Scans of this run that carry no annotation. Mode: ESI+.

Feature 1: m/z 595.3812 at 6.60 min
{90.975, 64}
{126.068, 46}
{128.950, 31}
{184.889, 105}
{185.890, 37}
{203.903, 30}
{240.235, 36}
{246.898, 40}
{251.974, 36}
{252.875, 71}
{256.059, 43}
{259.027, 28}
{266.172, 32}
{270.894, 32}
{271.154, 28}
{273.184, 33}
{320.871, 35}
{324.057, 31}
{327.270, 32}
{351.252, 39}
{361.165, 33}
{373.070, 28}
{374.890, 35}
{375.243, 40}
{390.302, 36}
{392.223, 49}
{410.100, 30}
{412.780, 31}
{419.183, 36}
{431.020, 39}
{509.284, 35}
{525.218, 37}
{592.340, 70}
{593.331, 35}
{593.701, 50}
{595.382, 999}

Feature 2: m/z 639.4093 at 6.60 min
{135.112, 41}
{181.078, 38}
{184.891, 80}
{200.953, 77}
{229.007, 54}
{232.918, 32}
{242.136, 58}
{265.106, 29}
{283.003, 39}
{294.079, 56}
{304.144, 40}
{337.061, 54}
{352.159, 47}
{361.227, 27}
{362.933, 73}
{372.986, 39}
{376.389, 23}
{379.909, 51}
{388.781, 38}
{412.916, 37}
{414.789, 25}
{437.270, 64}
{459.167, 37}
{513.249, 32}
{569.324, 29}
{573.219, 61}
{599.162, 26}
{603.317, 42}
{637.111, 37}
{639.407, 999}

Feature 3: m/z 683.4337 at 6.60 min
{90.976, 32}
{128.951, 29}
{135.000, 27}
{149.044, 24}
{167.053, 43}
{179.105, 38}
{205.043, 30}
{234.073, 44}
{249.108, 30}
{267.016, 44}
{287.146, 30}
{321.130, 27}
{325.980, 21}
{336.861, 25}
{341.029, 33}
{346.790, 36}
{348.999, 44}
{355.075, 37}
{355.261, 27}
{359.046, 32}
{369.904, 26}
{385.782, 24}
{394.929, 30}
{430.832, 24}
{431.200, 24}
{475.146, 29}
{499.144, 22}
{568.977, 36}
{598.337, 23}
{598.716, 34}
{614.754, 30}
{630.328, 31}
{637.362, 23}
{641.002, 37}
{641.181, 29}
{683.433, 999}

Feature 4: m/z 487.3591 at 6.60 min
{80.946, 42}
{90.974, 89}
{140.957, 43}
{148.040, 37}
{200.943, 35}
{214.031, 57}
{217.086, 55}
{221.014, 45}
{226.953, 57}
{235.984, 34}
{260.020, 41}
{264.268, 37}
{302.307, 32}
{309.164, 27}
{345.322, 23}
{355.181, 48}
{356.210, 30}
{402.080, 29}
{421.205, 32}
{445.268, 29}
{484.489, 39}
{485.302, 64}
{485.342, 82}
{487.359, 999}

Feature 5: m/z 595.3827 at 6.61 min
{155.069, 37}
{156.072, 40}
{158.966, 59}
{170.089, 32}
{175.033, 37}
{182.963, 29}
{185.893, 29}
{194.014, 40}
{196.950, 32}
{200.954, 30}
{201.070, 44}
{226.956, 35}
{242.845, 38}
{252.877, 115}
{262.105, 48}
{284.267, 44}
{300.355, 48}
{310.931, 78}
{312.333, 45}
{315.181, 32}
{331.165, 56}
{336.939, 33}
{338.325, 29}
{346.806, 47}
{347.787, 35}
{389.125, 34}
{391.214, 45}
{414.795, 34}
{437.201, 35}
{501.159, 39}
{511.266, 36}
{522.256, 54}
{537.270, 36}
{568.166, 42}
{592.339, 81}
{595.382, 999}

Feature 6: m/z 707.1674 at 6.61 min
{128.954, 49}
{185.985, 51}
{200.954, 50}
{211.048, 43}
{224.065, 39}
{226.950, 62}
{229.003, 49}
{253.878, 35}
{294.895, 36}
{298.078, 35}
{307.235, 65}
{314.983, 65}
{323.985, 51}
{341.092, 39}
{356.082, 37}
{359.877, 36}
{366.866, 46}
{374.072, 28}
{414.749, 54}
{421.263, 35}
{444.991, 31}
{446.117, 34}
{446.892, 30}
{507.126, 43}
{539.023, 42}
{545.123, 42}
{566.823, 40}
{573.269, 46}
{647.548, 39}
{665.339, 40}
{668.965, 40}
{673.907, 47}
{700.916, 34}
{705.327, 29}
{705.438, 32}
{707.167, 999}

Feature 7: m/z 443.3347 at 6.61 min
{121.026, 47}
{128.951, 36}
{152.030, 27}
{175.012, 27}
{188.067, 19}
{202.216, 40}
{262.867, 25}
{315.189, 29}
{329.197, 35}
{377.233, 44}
{377.267, 25}
{427.178, 24}
{441.322, 134}
{443.333, 999}

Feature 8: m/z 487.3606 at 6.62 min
{80.947, 35}
{83.060, 44}
{90.977, 81}
{102.091, 44}
{135.087, 61}
{158.965, 31}
{180.061, 42}
{193.120, 27}
{222.962, 37}
{227.204, 61}
{228.236, 102}
{256.265, 150}
{257.272, 41}
{272.064, 30}
{275.282, 40}
{283.257, 63}
{284.260, 56}
{284.817, 72}
{318.091, 38}
{393.109, 36}
{413.808, 23}
{438.195, 28}
{484.467, 115}
{485.254, 39}
{485.339, 178}
{485.467, 28}
{487.360, 999}

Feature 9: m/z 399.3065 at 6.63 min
{88.022, 48}
{119.083, 57}
{128.951, 119}
{150.054, 148}
{225.106, 34}
{272.065, 67}
{283.269, 66}
{285.160, 40}
{312.289, 53}
{319.217, 58}
{321.257, 50}
{324.368, 48}
{333.183, 59}
{343.222, 28}
{345.230, 80}
{352.356, 41}
{394.980, 48}
{397.238, 75}
{397.297, 134}
{399.307, 999}

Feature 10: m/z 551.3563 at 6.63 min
{81.069, 74}
{184.883, 67}
{205.957, 86}
{252.879, 65}
{258.154, 99}
{264.083, 67}
{264.161, 58}
{268.152, 85}
{276.107, 58}
{299.354, 72}
{310.160, 56}
{320.147, 124}
{329.197, 62}
{336.157, 85}
{350.232, 74}
{362.204, 79}
{366.224, 44}
{375.155, 74}
{437.280, 58}
{438.266, 69}
{464.221, 53}
{535.307, 55}
{542.700, 46}
{549.416, 42}
{551.353, 999}

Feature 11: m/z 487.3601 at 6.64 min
{90.976, 46}
{92.981, 12}
{139.074, 13}
{158.965, 13}
{161.138, 21}
{184.884, 15}
{216.926, 14}
{221.079, 13}
{225.110, 16}
{228.232, 175}
{229.243, 62}
{239.198, 21}
{246.236, 15}
{255.236, 13}
{256.238, 18}
{256.265, 27}
{262.892, 13}
{269.160, 16}
{271.162, 15}
{283.262, 157}
{284.262, 33}
{301.112, 15}
{303.137, 15}
{305.129, 20}
{312.293, 13}
{314.243, 13}
{373.080, 18}
{418.171, 17}
{447.401, 13}
{472.347, 17}
{484.370, 13}
{485.163, 14}
{485.348, 80}
{485.391, 26}
{485.484, 54}
{487.362, 999}

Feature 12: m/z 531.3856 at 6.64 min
{102.060, 30}
{111.040, 41}
{128.954, 51}
{158.964, 56}
{200.953, 79}
{205.097, 22}
{213.044, 27}
{234.105, 17}
{242.845, 15}
{256.268, 22}
{265.111, 25}
{283.264, 23}
{292.000, 30}
{293.060, 16}
{297.261, 18}
{312.289, 17}
{326.955, 27}
{336.197, 23}
{411.763, 15}
{419.311, 23}
{465.229, 13}
{528.493, 20}
{529.371, 102}
{531.387, 999}

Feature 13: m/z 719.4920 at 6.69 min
{90.978, 28}
{134.085, 23}
{158.970, 16}
{174.953, 15}
{178.116, 14}
{185.885, 18}
{190.947, 18}
{200.952, 57}
{216.928, 11}
{226.880, 41}
{226.949, 25}
{242.948, 35}
{294.855, 12}
{310.928, 12}
{376.834, 11}
{378.912, 25}
{388.040, 13}
{394.905, 14}
{395.250, 17}
{396.882, 15}
{417.213, 12}
{420.903, 10}
{451.135, 13}
{482.250, 18}
{489.094, 14}
{508.683, 13}
{545.127, 16}
{621.145, 15}
{649.458, 16}
{652.342, 15}
{656.568, 16}
{677.445, 22}
{683.430, 13}
{694.377, 13}
{716.957, 20}
{719.492, 999}

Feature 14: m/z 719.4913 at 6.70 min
{90.977, 14}
{158.966, 12}
{182.048, 11}
{200.950, 13}
{202.957, 14}
{226.948, 17}
{242.932, 22}
{243.948, 11}
{247.985, 12}
{268.230, 12}
{310.924, 30}
{311.837, 12}
{320.853, 10}
{324.901, 14}
{330.028, 10}
{336.928, 9}
{340.029, 12}
{374.914, 15}
{395.293, 16}
{419.784, 13}
{447.209, 10}
{514.885, 13}
{524.816, 12}
{534.307, 10}
{549.268, 16}
{572.842, 9}
{581.806, 10}
{608.604, 10}
{650.444, 17}
{659.386, 18}
{678.446, 10}
{678.748, 12}
{689.091, 14}
{716.487, 12}
{717.962, 16}
{719.490, 999}

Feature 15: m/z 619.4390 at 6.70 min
{167.999, 31}
{186.961, 34}
{204.978, 25}
{212.915, 34}
{246.920, 40}
{268.986, 28}
{269.934, 63}
{270.003, 28}
{270.991, 32}
{289.943, 38}
{290.924, 34}
{310.996, 27}
{330.965, 26}
{331.958, 69}
{332.946, 35}
{351.959, 62}
{353.952, 43}
{373.966, 55}
{393.966, 113}
{411.985, 29}
{413.978, 77}
{415.967, 67}
{433.983, 25}
{435.986, 31}
{455.984, 86}
{456.999, 31}
{457.987, 30}
{475.993, 171}
{477.989, 227}
{478.990, 29}
{495.997, 29}
{540.008, 754}
{541.013, 72}
{558.018, 274}
{559.019, 71}
{619.440, 999}

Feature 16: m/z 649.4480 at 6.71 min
{106.965, 57}
{138.076, 59}
{149.131, 50}
{160.976, 77}
{170.993, 42}
{174.952, 62}
{184.048, 50}
{187.030, 43}
{210.046, 52}
{233.150, 44}
{237.140, 40}
{240.917, 35}
{244.981, 38}
{254.712, 57}
{262.871, 44}
{266.143, 33}
{291.157, 63}
{310.838, 47}
{311.257, 112}
{346.782, 37}
{359.222, 33}
{364.971, 40}
{378.913, 76}
{384.771, 59}
{396.141, 57}
{407.319, 34}
{425.212, 78}
{430.449, 34}
{444.314, 39}
{489.046, 42}
{515.727, 31}
{530.547, 48}
{612.254, 48}
{617.817, 62}
{647.470, 47}
{649.449, 999}

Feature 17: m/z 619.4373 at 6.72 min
{123.996, 32}
{125.990, 53}
{168.979, 33}
{204.973, 55}
{248.980, 36}
{289.944, 105}
{290.010, 48}
{290.930, 122}
{291.938, 43}
{310.996, 32}
{331.951, 64}
{333.954, 34}
{351.961, 71}
{352.815, 33}
{352.949, 35}
{353.955, 55}
{354.934, 38}
{372.952, 30}
{373.959, 47}
{374.950, 32}
{391.976, 35}
{393.967, 256}
{411.983, 39}
{413.976, 83}
{415.972, 116}
{455.988, 180}
{457.990, 48}
{475.996, 157}
{477.994, 313}
{478.977, 32}
{494.005, 37}
{540.004, 999}
{541.013, 121}
{558.014, 331}
{559.031, 44}
{619.439, 951}

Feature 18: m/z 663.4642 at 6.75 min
{109.068, 82}
{124.944, 48}
{128.953, 121}
{158.965, 116}
{159.967, 45}
{167.992, 46}
{174.955, 61}
{199.022, 57}
{200.952, 155}
{209.120, 44}
{218.918, 45}
{226.946, 106}
{281.095, 60}
{281.135, 53}
{285.189, 46}
{293.171, 48}
{299.079, 48}
{310.834, 53}
{320.961, 44}
{322.232, 67}
{338.862, 72}
{347.800, 68}
{363.202, 56}
{413.149, 44}
{491.234, 50}
{539.155, 45}
{547.124, 65}
{572.287, 60}
{581.345, 79}
{599.164, 45}
{602.359, 61}
{615.159, 55}
{623.276, 78}
{642.278, 49}
{661.509, 52}
{663.474, 999}

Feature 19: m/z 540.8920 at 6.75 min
{99.044, 104}
{184.888, 226}
{200.954, 999}
{201.955, 52}
{226.890, 134}
{256.263, 212}
{266.980, 64}
{276.229, 70}
{279.776, 50}
{284.273, 156}
{285.292, 58}
{294.873, 74}
{310.282, 92}
{311.103, 86}
{311.294, 182}
{312.325, 66}
{314.309, 52}
{336.935, 94}
{371.170, 74}
{407.947, 66}
{451.136, 76}
{486.210, 84}

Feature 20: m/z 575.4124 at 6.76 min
{90.978, 6}
{151.076, 5}
{170.052, 6}
{184.883, 7}
{200.951, 13}
{226.951, 9}
{232.914, 6}
{232.986, 7}
{236.127, 5}
{262.146, 7}
{262.865, 7}
{281.244, 5}
{283.880, 7}
{336.929, 7}
{347.785, 7}
{396.213, 7}
{422.134, 7}
{433.286, 6}
{437.257, 11}
{488.374, 5}
{541.343, 9}
{552.024, 10}
{559.185, 6}
{572.489, 5}
{573.407, 8}
{575.412, 999}

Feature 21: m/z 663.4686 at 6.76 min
{90.974, 146}
{149.017, 53}
{174.949, 68}
{191.103, 49}
{200.954, 59}
{224.098, 57}
{224.883, 66}
{226.951, 49}
{233.078, 60}
{237.108, 62}
{274.184, 51}
{279.126, 62}
{309.209, 56}
{310.889, 75}
{310.930, 78}
{320.848, 102}
{326.803, 62}
{362.955, 81}
{379.300, 65}
{388.853, 103}
{390.963, 53}
{394.407, 59}
{437.226, 57}
{478.786, 53}
{527.207, 65}
{546.308, 50}
{547.279, 57}
{551.322, 74}
{603.373, 54}
{609.342, 57}
{641.022, 59}
{646.360, 53}
{647.354, 72}
{661.443, 84}
{661.495, 62}
{663.462, 999}

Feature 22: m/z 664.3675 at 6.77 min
{90.977, 21}
{125.021, 42}
{128.956, 22}
{146.032, 37}
{158.969, 38}
{190.922, 21}
{226.951, 110}
{245.901, 21}
{270.154, 20}
{270.888, 23}
{320.865, 31}
{326.194, 30}
{339.104, 45}
{346.792, 20}
{347.780, 35}
{364.937, 22}
{396.892, 19}
{402.828, 22}
{412.770, 20}
{461.234, 18}
{495.296, 30}
{504.380, 28}
{521.240, 22}
{541.259, 25}
{546.298, 27}
{547.318, 24}
{551.328, 22}
{600.338, 24}
{602.366, 25}
{605.199, 24}
{608.299, 38}
{621.347, 21}
{647.352, 31}
{662.400, 35}
{662.782, 22}
{664.365, 999}

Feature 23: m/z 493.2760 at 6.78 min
{106.070, 129}
{125.096, 81}
{128.952, 121}
{138.060, 81}
{145.905, 87}
{184.889, 333}
{195.096, 97}
{212.170, 102}
{226.871, 129}
{227.958, 76}
{244.843, 68}
{287.956, 63}
{289.103, 89}
{323.133, 97}
{352.035, 97}
{357.234, 102}
{357.294, 107}
{358.305, 97}
{424.411, 102}
{433.244, 113}
{437.211, 131}
{438.217, 118}
{439.220, 163}
{447.322, 110}
{449.180, 68}
{457.343, 113}
{490.362, 289}
{491.304, 176}
{493.276, 999}

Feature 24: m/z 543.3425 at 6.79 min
{91.041, 22}
{91.053, 24}
{132.989, 23}
{135.001, 23}
{135.029, 23}
{145.022, 25}
{151.074, 27}
{184.886, 20}
{200.953, 291}
{201.125, 29}
{212.061, 24}
{226.878, 86}
{232.131, 25}
{242.847, 22}
{250.096, 26}
{252.879, 58}
{256.265, 53}
{266.196, 22}
{270.140, 25}
{272.024, 29}
{272.084, 24}
{273.180, 25}
{279.164, 22}
{311.291, 60}
{372.978, 22}
{407.243, 999}
{408.243, 396}
{410.265, 26}
{476.291, 28}
{487.283, 48}
{488.279, 34}
{540.460, 24}
{540.534, 112}
{541.339, 38}
{541.545, 36}
{543.344, 359}

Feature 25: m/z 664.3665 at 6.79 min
{85.040, 45}
{90.977, 56}
{148.035, 34}
{158.963, 67}
{200.948, 53}
{251.120, 44}
{260.105, 48}
{283.029, 47}
{311.285, 41}
{317.128, 38}
{320.865, 60}
{333.145, 37}
{339.104, 32}
{340.970, 31}
{346.785, 77}
{347.778, 51}
{362.849, 31}
{394.904, 38}
{410.801, 31}
{414.779, 59}
{421.227, 42}
{430.024, 37}
{433.182, 36}
{503.189, 37}
{546.302, 61}
{549.325, 32}
{554.960, 49}
{603.353, 38}
{608.296, 54}
{609.298, 37}
{621.321, 31}
{646.350, 44}
{646.386, 48}
{661.565, 35}
{662.613, 33}
{664.369, 999}

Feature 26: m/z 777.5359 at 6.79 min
{90.974, 36}
{158.966, 58}
{169.083, 24}
{184.898, 27}
{187.112, 46}
{200.955, 109}
{226.950, 50}
{227.951, 30}
{239.934, 42}
{243.935, 28}
{276.889, 29}
{310.932, 49}
{321.204, 25}
{342.805, 31}
{352.831, 30}
{355.280, 31}
{361.188, 26}
{368.886, 32}
{378.925, 55}
{410.800, 38}
{419.250, 31}
{434.914, 27}
{440.974, 31}
{464.811, 42}
{481.168, 30}
{490.790, 32}
{505.256, 24}
{506.868, 39}
{514.716, 28}
{522.509, 25}
{543.339, 27}
{551.632, 24}
{713.362, 27}
{773.565, 27}
{774.538, 40}
{777.535, 999}

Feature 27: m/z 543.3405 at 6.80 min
{132.985, 23}
{133.063, 21}
{138.067, 20}
{199.989, 21}
{200.953, 345}
{201.961, 39}
{207.023, 23}
{211.008, 21}
{226.953, 30}
{232.130, 46}
{256.265, 56}
{257.266, 48}
{311.291, 89}
{320.161, 24}
{321.853, 21}
{347.896, 25}
{352.187, 25}
{360.209, 28}
{376.308, 20}
{407.243, 999}
{408.242, 175}
{409.250, 59}
{413.201, 29}
{420.222, 34}
{474.285, 36}
{475.303, 48}
{476.300, 216}
{478.326, 25}
{487.285, 28}
{488.286, 31}
{540.554, 61}
{541.332, 32}
{543.342, 722}

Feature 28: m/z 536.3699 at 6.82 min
{80.949, 68}
{83.059, 999}
{90.980, 100}
{97.097, 73}
{128.954, 75}
{133.979, 75}
{158.962, 184}
{184.888, 196}
{200.946, 357}
{201.956, 123}
{218.163, 98}
{226.945, 75}
{236.134, 98}
{237.119, 80}
{242.242, 91}
{249.157, 96}
{256.268, 298}
{265.119, 93}
{266.988, 105}
{284.288, 82}
{285.022, 112}
{293.169, 75}
{298.922, 71}
{299.162, 77}
{313.329, 84}
{321.180, 387}
{322.185, 184}
{344.231, 73}
{367.270, 109}
{395.265, 134}
{476.300, 184}
{478.403, 100}
{499.333, 77}
{516.229, 80}
{533.393, 594}
{534.394, 152}

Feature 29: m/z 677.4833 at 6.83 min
{90.975, 41}
{158.965, 51}
{200.952, 604}
{224.887, 34}
{226.948, 105}
{229.131, 35}
{242.944, 21}
{263.131, 35}
{264.844, 23}
{268.955, 25}
{277.072, 25}
{291.270, 50}
{306.923, 24}
{313.085, 21}
{336.922, 81}
{345.235, 30}
{377.254, 29}
{378.914, 26}
{392.192, 23}
{404.914, 20}
{420.202, 30}
{425.213, 23}
{426.229, 29}
{453.201, 25}
{475.293, 27}
{476.305, 52}
{477.213, 46}
{499.147, 39}
{501.165, 21}
{538.918, 22}
{551.296, 30}
{618.250, 32}
{668.287, 21}
{674.398, 28}
{675.171, 21}
{677.481, 999}

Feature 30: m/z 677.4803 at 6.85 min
{158.965, 71}
{184.893, 36}
{200.952, 999}
{201.009, 36}
{201.958, 50}
{205.091, 54}
{233.041, 40}
{243.098, 44}
{250.110, 32}
{253.121, 43}
{259.089, 41}
{263.207, 67}
{264.930, 33}
{297.165, 33}
{319.083, 35}
{319.147, 60}
{320.855, 44}
{326.106, 35}
{336.849, 44}
{336.927, 171}
{362.227, 63}
{396.273, 35}
{404.910, 40}
{407.146, 34}
{419.288, 38}
{435.253, 45}
{453.212, 44}
{473.187, 47}
{499.167, 45}
{505.222, 37}
{509.195, 49}
{673.476, 36}
{674.330, 36}
{675.311, 35}
{675.461, 152}
{677.488, 597}

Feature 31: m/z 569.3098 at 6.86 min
{80.946, 21}
{90.976, 104}
{91.001, 20}
{153.119, 23}
{158.962, 216}
{200.951, 25}
{223.093, 16}
{226.951, 119}
{227.957, 30}
{230.006, 18}
{237.041, 17}
{240.966, 17}
{253.873, 17}
{259.088, 22}
{269.060, 19}
{284.292, 23}
{292.226, 16}
{298.349, 24}
{301.209, 21}
{311.292, 30}
{312.331, 21}
{313.330, 32}
{331.315, 16}
{350.137, 21}
{362.848, 37}
{425.289, 21}
{432.372, 16}
{457.190, 21}
{467.243, 18}
{471.136, 19}
{496.246, 31}
{513.242, 33}
{525.295, 17}
{566.296, 19}
{566.618, 25}
{569.310, 999}

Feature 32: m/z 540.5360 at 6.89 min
{83.062, 27}
{88.077, 42}
{90.089, 30}
{90.975, 44}
{109.101, 32}
{121.064, 25}
{157.064, 41}
{158.966, 91}
{166.081, 28}
{200.953, 581}
{225.900, 32}
{226.949, 59}
{232.130, 25}
{255.251, 32}
{256.265, 857}
{257.269, 231}
{265.114, 36}
{268.937, 25}
{274.272, 94}
{275.273, 26}
{278.130, 27}
{283.261, 305}
{284.262, 83}
{284.295, 337}
{285.305, 99}
{311.294, 454}
{312.298, 206}
{313.290, 27}
{331.116, 25}
{346.970, 27}
{407.241, 42}
{408.239, 64}
{469.344, 33}
{538.367, 44}
{538.531, 27}
{540.537, 999}

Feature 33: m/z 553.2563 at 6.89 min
{83.061, 88}
{90.968, 19}
{144.959, 23}
{157.120, 19}
{158.961, 27}
{165.056, 18}
{216.924, 20}
{218.920, 23}
{235.091, 22}
{251.119, 38}
{280.121, 20}
{280.164, 21}
{282.943, 24}
{285.004, 18}
{288.043, 18}
{293.189, 23}
{321.185, 32}
{339.191, 27}
{368.974, 19}
{387.011, 21}
{395.257, 31}
{419.182, 156}
{420.173, 28}
{437.249, 18}
{438.268, 25}
{469.332, 20}
{485.306, 22}
{488.311, 150}
{489.301, 19}
{490.310, 36}
{532.241, 22}
{550.306, 31}
{550.624, 203}
{551.354, 87}
{551.636, 65}
{553.255, 999}

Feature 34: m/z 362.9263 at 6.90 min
{77.005, 59}
{90.976, 999}
{91.052, 80}
{109.105, 85}
{113.041, 74}
{158.962, 463}
{226.951, 75}
{227.965, 117}
{235.114, 77}
{249.084, 37}
{262.100, 47}
{275.126, 64}
{300.886, 54}
{321.093, 60}
{325.057, 74}
{361.223, 84}

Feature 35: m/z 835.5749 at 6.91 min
{87.044, 20}
{158.963, 57}
{159.956, 18}
{187.070, 27}
{200.956, 15}
{218.923, 15}
{226.950, 224}
{242.945, 24}
{252.869, 17}
{264.001, 17}
{273.147, 19}
{294.931, 45}
{320.871, 15}
{359.107, 15}
{362.849, 15}
{362.923, 68}
{376.951, 15}
{417.269, 17}
{430.912, 38}
{431.911, 18}
{436.937, 17}
{486.837, 18}
{553.279, 26}
{578.337, 15}
{675.087, 17}
{677.157, 18}
{765.514, 15}
{775.395, 18}
{793.509, 16}
{817.990, 18}
{829.272, 16}
{831.539, 97}
{832.544, 97}
{833.554, 39}
{833.603, 20}
{835.576, 999}

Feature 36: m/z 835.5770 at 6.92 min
{200.949, 32}
{226.953, 311}
{227.958, 17}
{234.100, 17}
{267.167, 26}
{294.940, 21}
{310.835, 24}
{323.157, 21}
{325.214, 28}
{359.888, 19}
{362.845, 20}
{362.926, 48}
{381.140, 21}
{388.851, 20}
{430.913, 79}
{431.949, 23}
{435.968, 23}
{438.872, 33}
{464.995, 19}
{498.890, 30}
{522.166, 21}
{566.816, 23}
{584.136, 20}
{585.178, 27}
{586.773, 23}
{629.364, 19}
{651.541, 22}
{714.227, 23}
{795.805, 19}
{814.110, 24}
{831.545, 181}
{832.539, 69}
{833.289, 19}
{833.557, 48}
{834.032, 29}
{835.573, 999}

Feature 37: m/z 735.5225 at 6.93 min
{83.058, 47}
{90.975, 78}
{138.062, 23}
{151.110, 22}
{158.965, 70}
{185.076, 22}
{200.952, 34}
{211.091, 24}
{226.952, 89}
{242.079, 22}
{242.830, 30}
{324.155, 26}
{325.211, 30}
{326.899, 48}
{330.961, 30}
{352.838, 22}
{395.011, 27}
{408.945, 21}
{430.845, 27}
{487.053, 21}
{501.301, 23}
{502.328, 32}
{510.209, 25}
{510.249, 88}
{560.491, 21}
{593.535, 24}
{596.128, 23}
{599.338, 22}
{639.206, 27}
{669.511, 23}
{673.498, 31}
{675.521, 31}
{689.388, 25}
{696.962, 27}
{733.429, 22}
{735.523, 999}

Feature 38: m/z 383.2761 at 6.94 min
{90.975, 39}
{99.044, 47}
{185.886, 38}
{186.202, 49}
{198.102, 48}
{241.133, 37}
{254.144, 30}
{296.200, 43}
{297.253, 47}
{322.201, 47}
{383.276, 999}

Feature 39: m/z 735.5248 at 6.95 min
{83.058, 48}
{158.971, 38}
{166.146, 18}
{184.890, 28}
{197.112, 18}
{200.952, 36}
{203.180, 19}
{226.950, 140}
{256.950, 24}
{258.076, 20}
{279.161, 21}
{293.299, 17}
{336.932, 24}
{346.795, 18}
{362.845, 25}
{363.209, 18}
{397.163, 18}
{419.078, 22}
{430.174, 18}
{436.986, 20}
{437.894, 19}
{446.832, 17}
{451.203, 17}
{458.849, 20}
{498.834, 17}
{510.256, 63}
{535.307, 17}
{581.281, 18}
{636.322, 17}
{672.360, 20}
{673.408, 24}
{691.506, 42}
{693.502, 18}
{732.447, 18}
{733.487, 45}
{735.522, 999}

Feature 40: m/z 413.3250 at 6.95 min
{97.103, 31}
{119.085, 40}
{132.999, 40}
{141.071, 50}
{150.997, 40}
{184.885, 29}
{210.044, 30}
{215.179, 20}
{272.170, 44}
{273.075, 34}
{276.102, 33}
{371.210, 40}
{373.157, 45}
{410.313, 38}
{411.290, 22}
{411.482, 24}
{413.323, 999}

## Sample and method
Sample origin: Cutibacterium acnes
Acquired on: maXis
Sample: method: polar C18 reverse phase, positive ESI, maXis Q-ToF; time: 72 h anaerobic incubation; strain: Propionibacterium acnes SK182; extract: methanol; material: bacterial culture; medium: reinforced clostridial medium with bile salts
Project: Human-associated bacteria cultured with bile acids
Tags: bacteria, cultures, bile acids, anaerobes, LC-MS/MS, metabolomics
